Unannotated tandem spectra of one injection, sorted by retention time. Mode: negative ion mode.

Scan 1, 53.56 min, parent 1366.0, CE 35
1244.9:100 1301.4:10 1327.1:17

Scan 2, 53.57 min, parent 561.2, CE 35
357.3:17 370.4:36 415.7:42 470.3:19 487.7:36 489.2:21 493.9:42 501.0:17 508.6:18 514.8:100 515.5:69 517.2:35 517.9:27 530.8:17 531.8:55 533.6:17 539.4:28 542.7:99 543.5:45 547.3:48 551.6:30 559.0:26

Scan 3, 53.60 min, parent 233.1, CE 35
215.1:100 217.1:2

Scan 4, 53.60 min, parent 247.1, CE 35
200.9:2 203.0:4 210.8:2 229.2:100 231.0:1

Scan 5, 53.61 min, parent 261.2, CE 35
193.1:1 215.0:6 217.0:6 222.9:1 225.1:2 233.3:3 243.2:100 245.1:2

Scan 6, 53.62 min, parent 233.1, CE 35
189.9:2 216.2:100

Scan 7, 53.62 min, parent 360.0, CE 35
191.3:3 236.9:3 263.4:5 286.1:3 287.2:4 289.1:5 297.3:9 313.2:26 314.3:6 315.3:10 316.0:14 317.0:6 322.2:64 323.1:19 324.2:100 325.1:5 331.4:15 341.3:89 342.2:26 343.1:38 345.2:4 353.8:3

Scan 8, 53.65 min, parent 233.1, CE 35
215.2:100 217.1:2

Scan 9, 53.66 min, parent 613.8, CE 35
261.4:12 273.0:18 453.6:14 477.0:18 479.6:14 495.1:27 540.0:14 561.0:28 567.0:40 568.1:36 569.0:17 578.6:12 579.3:31 582.1:15 585.0:34 591.0:76 593.4:26 594.6:32 595.3:28 597.3:100 599.7:29 604.7:66

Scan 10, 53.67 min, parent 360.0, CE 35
137.0:6 213.0:7 263.1:6 270.4:6 279.3:5 287.3:7 297.3:10 298.2:5 313.2:14 315.1:7 316.0:5 317.0:7 320.4:6 322.1:95 323.1:22 324.1:100 325.2:6 339.1:7 341.2:63 342.1:17 343.2:10 344.1:9

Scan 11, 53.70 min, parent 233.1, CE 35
215.1:100 217.1:2

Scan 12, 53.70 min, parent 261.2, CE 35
199.1:2 203.0:1 215.0:7 216.9:1 219.1:2 219.9:1 225.0:1 226.0:2 243.2:100 245.0:3 246.5:1

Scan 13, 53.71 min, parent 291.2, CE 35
159.1:1 169.1:2 179.3:2 194.9:2 199.0:3 205.1:4 209.4:2 211.2:2 213.2:5 229.2:7 231.2:5 245.0:5 247.1:3 251.2:1 255.1:13 270.9:1 273.1:100

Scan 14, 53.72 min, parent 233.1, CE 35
216.2:100 218.8:1

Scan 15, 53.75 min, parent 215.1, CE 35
75.0:8 76.8:1 92.9:15 114.9:2 127.1:1 129.0:11 131.4:1 137.0:4 153.2:4 155.1:10 159.1:1 169.2:10 171.1:66 173.1:6 177.0:1 181.1:2 183.3:1 187.0:8 197.0:89 197.6:1 199.1:100 200.9:1

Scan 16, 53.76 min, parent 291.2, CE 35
92.9:2 167.1:1 179.1:4 190.0:1 213.2:10 221.4:2 229.1:14 231.2:2 245.2:1 247.0:8 248.1:3 249.8:2 254.9:9 270.9:2 273.2:100 281.9:2

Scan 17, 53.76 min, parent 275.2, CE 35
217.1:1 229.0:1 231.2:8 237.0:2 238.8:1 245.0:1 257.2:100 259.1:3

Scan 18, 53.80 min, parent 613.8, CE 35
322.9:13 338.1:16 442.3:10 457.4:43 477.2:46 498.8:15 499.8:43 517.3:27 540.9:30 545.4:26 548.4:21 567.5:66 569.3:76 570.2:15 575.8:12 578.5:34 579.4:18 581.3:28 591.1:33 595.3:100 596.3:13 599.0:21

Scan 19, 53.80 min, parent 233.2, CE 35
189.1:1 215.1:100 217.2:3

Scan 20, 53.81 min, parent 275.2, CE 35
187.0:2 229.1:1 231.1:6 239.1:1 241.2:1 245.1:1 257.3:100 259.1:2

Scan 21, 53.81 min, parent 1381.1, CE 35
992.8:100

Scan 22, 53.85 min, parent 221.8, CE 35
95.1:2 118.9:2 127.1:1 135.0:2 149.1:1 151.2:4 175.1:2 177.8:11 184.9:3 186.8:3 203.8:100 204.9:5 221.8:13

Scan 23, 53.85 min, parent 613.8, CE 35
286.6:17 365.9:8 389.5:13 399.8:5 407.0:4 423.3:9 465.1:13 473.9:24 492.4:10 497.3:8 499.4:4 526.2:4 534.4:22 540.3:48 550.2:8 567.2:30 576.9:5 578.2:20 593.3:8 595.8:100 596.6:26 604.7:10

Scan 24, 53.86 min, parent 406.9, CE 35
196.2:5 233.8:6 235.1:10 292.9:30 310.4:17 311.1:100 313.2:7 338.9:7 342.4:7 349.1:11 353.2:6 360.2:11 361.0:84 362.2:8 363.1:15 369.5:7 370.3:18 371.0:27 374.2:4 388.1:9 388.9:69 389.6:16

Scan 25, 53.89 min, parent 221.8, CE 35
88.9:2 95.3:1 150.1:2 150.8:5 155.3:1 161.2:2 177.0:10 178.1:1 179.2:2 180.2:2 203.8:100 206.8:4 221.9:8

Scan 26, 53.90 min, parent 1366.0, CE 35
1320.9:100

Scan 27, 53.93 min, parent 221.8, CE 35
204.0:100

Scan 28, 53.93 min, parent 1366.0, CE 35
1205.8:100

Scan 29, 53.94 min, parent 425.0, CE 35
232.8:25 237.3:21 293.1:57 315.2:32 319.2:20 329.0:25 337.0:26 338.9:18 353.4:25 357.0:20 367.2:20 378.0:58 379.0:40 380.4:50 381.1:28 386.4:49 387.3:27 391.9:29 406.2:70 407.1:100 416.3:30 424.8:35

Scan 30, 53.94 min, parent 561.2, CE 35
234.0:23 338.1:32 381.1:15 390.9:22 431.5:44 455.7:20 474.0:17 487.2:26 489.1:23 498.1:21 499.5:28 507.7:20 511.6:32 515.1:82 516.1:84 517.3:100 518.0:21 525.2:46 538.3:35 543.1:71 544.2:32 551.5:34

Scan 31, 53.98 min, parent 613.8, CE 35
299.1:35 331.0:10 344.0:9 356.3:10 367.5:15 455.3:26 492.2:9 519.7:24 523.3:23 545.7:19 550.8:24 566.9:48 568.4:29 569.1:21 569.9:13 578.3:51 581.7:25 592.3:25 593.0:13 593.9:12 595.6:100 606.6:14

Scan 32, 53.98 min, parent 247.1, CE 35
203.0:2 229.2:100

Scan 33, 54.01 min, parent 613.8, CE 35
254.3:29 293.3:28 453.0:78 468.2:27 484.7:21 498.9:38 506.2:25 544.2:29 545.3:47 551.9:24 559.9:25 567.3:74 568.0:85 570.2:24 574.3:43 578.5:100 583.7:24 588.9:48 595.6:83 596.3:23 597.1:40 605.0:29

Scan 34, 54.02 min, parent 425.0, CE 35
162.7:10 193.1:16 212.9:8 255.0:18 277.0:9 324.0:13 338.4:15 339.0:10 351.5:37 365.4:12 367.5:13 377.9:9 379.2:87 381.1:21 388.3:15 389.3:50 394.1:15 396.3:11 404.2:9 407.3:100 408.0:13 412.2:10

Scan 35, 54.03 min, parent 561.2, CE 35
215.1:25 275.2:16 328.8:10 387.4:10 403.0:26 415.1:8 437.4:7 449.4:10 455.6:8 465.2:16 469.1:31 471.1:28 473.7:16 493.1:14 498.3:15 515.2:54 517.3:24 518.1:26 538.8:26 539.5:26 543.4:100 544.2:32

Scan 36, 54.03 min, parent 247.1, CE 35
151.0:1 203.0:4 210.7:2 229.1:100 231.2:4

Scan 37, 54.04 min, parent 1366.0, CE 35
1105.9:62 1173.8:24 1205.8:58 1311.9:100

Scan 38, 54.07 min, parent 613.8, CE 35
218.2:75 222.0:21 357.2:14 383.0:49 401.2:23 455.4:18 511.0:23 513.1:100 521.3:30 525.8:31 529.4:13 567.2:38 568.8:27 569.9:17 581.1:11 585.9:30 586.8:16 590.4:67 595.3:18 596.2:33 599.9:18 604.5:29

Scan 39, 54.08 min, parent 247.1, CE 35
202.9:3 211.1:1 229.2:100 231.2:2

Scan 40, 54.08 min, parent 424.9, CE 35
176.7:19 281.2:25 297.4:16 329.4:17 335.2:31 336.6:14 350.0:15 353.1:13 360.3:18 364.2:25 369.5:27 378.1:60 379.0:67 380.0:30 381.3:79 386.3:45 387.5:21 389.3:91 405.2:22 406.6:87 407.5:100 409.7:24

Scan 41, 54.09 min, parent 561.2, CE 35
283.2:11 346.9:7 361.4:32 403.2:10 449.4:9 470.8:17 472.9:9 473.6:7 481.1:8 487.0:11 487.7:8 497.9:5 500.9:8 504.7:10 514.8:23 515.4:34 517.2:39 529.1:37 543.0:100 544.3:10 551.5:6 553.8:18

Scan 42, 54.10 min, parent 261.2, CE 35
135.2:1 199.2:2 217.1:4 219.8:1 233.2:1 243.2:100 243.9:1 245.1:2

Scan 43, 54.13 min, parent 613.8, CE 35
285.3:11 374.9:11 376.2:11 416.9:9 445.6:51 477.5:11 486.7:10 493.2:9 525.8:48 528.7:9 533.3:10 552.9:11 566.9:58 568.0:35 574.9:20 582.0:11 585.6:28 591.2:19 595.4:100 596.2:17 604.0:15 613.9:32

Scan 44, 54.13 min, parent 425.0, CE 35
200.9:20 206.9:24 238.8:18 289.0:19 307.9:24 324.9:37 345.0:14 357.0:67 362.1:15 363.4:12 378.0:22 378.6:19 379.3:45 380.5:100 381.7:41 386.3:95 388.1:28 391.2:18 401.8:13 406.2:41 407.2:89 409.7:24

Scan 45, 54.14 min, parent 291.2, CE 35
134.9:2 156.9:1 162.5:1 178.0:2 179.3:2 213.2:14 215.2:2 217.0:1 219.2:5 221.4:1 229.2:10 231.1:1 245.0:6 247.0:2 247.8:4 248.9:8 255.2:9 262.9:3 272.5:13 273.3:100 276.1:5

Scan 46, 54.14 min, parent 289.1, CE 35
96.9:1 127.0:2 157.1:2 227.1:6 242.8:1 245.2:4 253.2:12 254.1:2 255.2:3 271.2:100 273.3:1

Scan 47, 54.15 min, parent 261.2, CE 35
199.3:1 214.9:4 216.0:2 217.0:6 219.0:1 219.9:2 225.0:3 243.1:100 243.9:3 245.3:2

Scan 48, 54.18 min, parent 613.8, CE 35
259.8:25 320.2:15 404.2:15 425.8:20 443.4:17 521.1:16 526.1:26 530.2:26 540.3:49 545.5:36 567.4:72 568.3:72 569.4:56 570.3:16 571.3:45 571.9:14 575.2:26 591.2:79 595.1:100 595.8:17 604.9:63 613.7:30

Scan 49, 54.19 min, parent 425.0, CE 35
139.1:14 267.3:13 293.3:52 298.2:23 299.3:13 318.3:21 325.0:14 335.3:25 337.9:12 341.4:56 359.2:19 361.2:28 363.2:11 378.1:55 379.0:100 381.5:65 386.2:21 388.2:37 389.3:20 407.1:65 408.3:23 409.3:30

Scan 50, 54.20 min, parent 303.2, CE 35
173.0:1 175.2:1 207.2:1 241.1:4 257.1:6 259.1:10 267.3:9 269.1:1 276.3:2 285.2:100 287.2:2 288.3:2

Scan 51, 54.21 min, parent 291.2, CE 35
153.0:1 195.2:4 207.3:2 213.2:7 229.2:9 231.2:3 233.0:2 245.1:8 247.2:5 248.1:2 255.2:13 256.0:2 257.1:1 260.9:3 263.1:3 271.1:5 272.6:22 273.3:100 284.9:1

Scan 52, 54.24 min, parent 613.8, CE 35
285.1:14 371.6:9 373.3:29 424.1:15 470.6:10 504.6:12 513.5:9 517.0:21 542.6:11 552.5:14 553.2:9 567.1:25 568.0:74 569.1:21 570.5:14 577.7:18 582.7:11 592.4:9 595.3:100 596.0:21 604.3:60 604.9:59

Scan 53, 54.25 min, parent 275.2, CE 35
113.1:1 229.1:3 230.2:1 231.2:6 239.2:1 257.2:100 259.3:4

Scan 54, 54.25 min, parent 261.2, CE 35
150.9:1 214.9:2 215.9:1 217.1:3 225.1:3 232.0:1 243.1:100 243.9:6 246.9:2

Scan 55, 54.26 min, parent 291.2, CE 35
177.2:1 179.4:2 181.0:2 195.0:1 202.8:2 205.2:2 213.2:3 229.2:4 230.7:1 243.9:1 245.3:2 247.3:7 248.1:3 253.2:2 255.2:12 261.0:1 263.0:1 271.0:1 273.0:100

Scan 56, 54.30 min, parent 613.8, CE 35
259.1:30 389.6:54 398.3:49 439.6:33 443.4:29 472.1:25 477.0:100 481.9:34 507.2:25 540.0:60 554.7:74 556.9:22 567.1:45 567.9:41 569.3:41 570.0:34 575.8:47 586.5:18 595.4:49 596.0:41 597.2:88 605.0:89

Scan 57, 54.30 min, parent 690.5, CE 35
243.9:37 410.1:16 442.2:5 461.3:32 501.5:11 546.9:7 597.4:37 600.7:29 614.4:8 622.8:7 626.7:13 633.1:6 643.3:20 644.0:44 649.6:7 654.4:9 658.3:25 670.7:29 672.1:94 673.2:100 681.2:33 690.8:8

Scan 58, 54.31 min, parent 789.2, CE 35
419.1:11 420.5:9 630.2:19 642.7:14 665.8:6 681.4:18 692.9:7 701.5:100 702.3:30 709.0:69 725.2:22 726.1:22 730.4:13 732.6:7 753.0:34 769.9:25 770.9:76 771.5:72

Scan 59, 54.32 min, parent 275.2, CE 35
229.2:3 230.9:4 257.3:100 258.8:1

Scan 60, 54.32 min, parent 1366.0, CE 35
1228.3:100

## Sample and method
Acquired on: LTQ-FT (Thermo Fisher Scientific)
This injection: a blank or control run
Data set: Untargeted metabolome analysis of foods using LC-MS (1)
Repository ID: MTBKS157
